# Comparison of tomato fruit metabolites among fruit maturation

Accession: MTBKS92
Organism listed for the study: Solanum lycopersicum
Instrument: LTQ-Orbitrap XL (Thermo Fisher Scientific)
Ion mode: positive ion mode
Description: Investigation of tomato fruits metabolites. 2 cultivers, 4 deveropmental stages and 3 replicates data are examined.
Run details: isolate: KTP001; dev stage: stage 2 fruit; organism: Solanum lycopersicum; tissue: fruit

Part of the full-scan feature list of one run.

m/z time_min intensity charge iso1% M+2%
436.342 28.76 4.9e4 1 35 -
199.213 28.82 5.0e4 - - -
578.198 28.85 3.8e4 - - -
578.260 28.85 3.2e4 - - -
578.234 28.91 3.2e4 - - -
578.427 28.98 3.2e4 - - -
327.023 29.04 5.6e4 - - -
128.071 29.04 4.3e4 - - -
327.030 29.10 5.1e4 - - -
320.207 29.17 3.4e4 - - -
199.217 29.20 5.7e4 - - -
1086.606 29.20 3.5e4 - - -
327.034 29.26 4.6e4 - - -
235.176 29.33 5.4e4 - - -
327.049 29.33 4.1e4 - - -
235.185 29.36 7.9e4 - - -
578.559 29.39 3.4e4 - - -
578.404 29.39 3.1e4 - - -
327.032 29.45 4.1e4 - - -
199.213 29.49 6.5e4 - - -
113.964 29.49 4.9e4 - - -
578.323 29.49 3.7e4 - - -
226.180 29.55 2.0e5 1 20 -
289.249 29.64 4.3e4 - - -
578.426 29.64 3.8e4 - - -
327.038 29.74 4.8e4 - - -
235.185 29.83 8.4e4 - - -
102.093 29.83 4.0e4 - - -
271.190 29.87 3.4e4 - - -
578.551 29.90 3.3e4 - - -
327.017 29.93 5.4e4 - - -
578.669 29.93 3.6e4 - - -
158.154 29.96 4.1e4 - - -
420.259 29.96 3.8e4 - - -
578.611 29.99 3.2e4 - - -
102.128 30.02 5.6e4 - - -
302.196 30.05 4.3e4 - - -
578.430 30.05 3.2e4 - - -
173.154 30.15 1.2e5 1 10 -
115.112 30.15 6.1e4 - - -
